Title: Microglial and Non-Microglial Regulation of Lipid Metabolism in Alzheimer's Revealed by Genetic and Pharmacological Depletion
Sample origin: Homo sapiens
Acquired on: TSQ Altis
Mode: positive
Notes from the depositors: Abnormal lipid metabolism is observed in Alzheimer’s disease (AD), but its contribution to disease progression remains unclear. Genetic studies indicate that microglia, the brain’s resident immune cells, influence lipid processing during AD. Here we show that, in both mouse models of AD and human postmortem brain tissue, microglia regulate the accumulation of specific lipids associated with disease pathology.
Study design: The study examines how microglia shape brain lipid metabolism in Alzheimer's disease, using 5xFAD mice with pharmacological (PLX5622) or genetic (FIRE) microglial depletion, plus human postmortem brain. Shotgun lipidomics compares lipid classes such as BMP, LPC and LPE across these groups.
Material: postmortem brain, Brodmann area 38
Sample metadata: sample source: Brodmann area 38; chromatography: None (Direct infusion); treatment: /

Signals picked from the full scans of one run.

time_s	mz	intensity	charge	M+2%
50	225.0	6.9e5	-	-
50	219.1	6.2e5	-	-
50	548.3	4.2e5	1	-
50	528.3	2.4e5	-	-
50	598.4	2.3e5	-	-
50	579.2	2.1e5	-	-
50	567.2	2.1e5	-	-
50	568.2	2.0e5	-	-
50	589.6	1.9e5	-	-
50	588.9	1.9e5	-	-
50	586.5	1.8e5	-	-
50	569.0	1.8e5	-	-
50	569.9	1.8e5	-	-
50	565.5	1.7e5	-	-
50	524.3	1.6e5	-	-
50	525.2	1.6e5	-	-
50	523.2	1.5e5	-	-
50	527.3	1.4e5	-	-
50	550.8	1.3e5	-	-
51	201.0	6.7e5	1	-
51	218.1	3.3e5	-	-
51	563.4	2.9e5	-	-
51	587.4	2.5e5	-	-
51	588.4	2.4e5	-	-
51	592.8	2.1e5	-	-
51	589.2	2.0e5	-	-
51	205.0	1.1e6	-	-
51	581.4	2.7e5	-	-
51	594.0	2.4e5	-	-
51	591.6	2.0e5	-	-
51	571.5	1.9e5	-	-
51	585.0	1.9e5	-	-
51	578.2	1.9e5	-	-
51	570.6	1.8e5	-	-
51	572.9	1.7e5	-	-
51	586.2	1.7e5	-	-
52	204.0	3.6e6	-	-
52	221.1	5.6e5	-	-
52	220.1	4.6e5	-	-
52	544.4	3.8e5	-	-
52	287.1	3.2e5	-	-
52	596.4	3.2e5	1	-
52	542.1	2.8e5	-	-
52	591.2	2.6e5	1	-
52	599.4	2.4e5	-	-
52	583.7	2.3e5	-	-
52	203.0	2.1e5	-	-
52	564.3	1.9e5	-	-
52	574.5	1.7e5	-	-
52	579.8	1.7e5	-	-
53	263.1	2.0e7	-	-
53	365.1	8.8e6	1	5
53	229.1	4.3e6	1	7
53	284.0	3.0e6	-	-
53	262.1	2.9e6	-	-
53	233.0	2.6e6	1	-
53	301.1	2.5e6	1	-
53	213.1	2.2e6	1	22
53	249.1	1.6e6	1	-
53	305.1	1.6e6	1	28
53	289.1	1.5e6	1	28
53	223.1	1.4e6	1	-
53	239.1	1.3e6	-	-
53	327.1	1.3e6	1	-
53	265.1	1.1e6	-	-
53	379.3	1.0e6	-	-
53	235.0	9.7e5	-	-
53	207.1	9.3e5	1	-
53	267.1	8.8e5	-	-
53	237.1	8.6e5	1	-
53	311.2	8.3e5	1	-
53	295.1	8.1e5	-	-
53	209.0	8.0e5	-	-
53	309.1	7.4e5	1	-
53	299.1	6.9e5	1	-
53	251.1	6.8e5	1	-
53	257.1	6.7e5	1	-
53	296.0	6.5e5	-	-
53	211.0	6.4e5	-	-
53	253.1	6.1e5	1	-
53	216.0	6.1e5	-	-
53	363.3	6.0e5	1	-
53	241.1	5.6e5	-	-
53	283.1	5.4e5	-	-
53	232.1	5.2e5	-	-
53	277.1	5.1e5	1	-
53	275.1	4.6e5	1	-
53	286.1	4.3e5	-	-
53	348.2	4.0e5	-	-
53	541.1	4.0e5	-	-
53	206.0	3.4e5	-	-
53	598.9	3.3e5	-	-
53	210.1	3.3e5	-	-
53	274.1	3.2e5	-	-
53	343.2	3.0e5	-	-
53	247.1	2.9e5	-	-
53	586.9	2.6e5	-	-
53	566.2	2.6e5	-	-
53	574.0	2.4e5	-	-
53	360.2	2.4e5	-	-
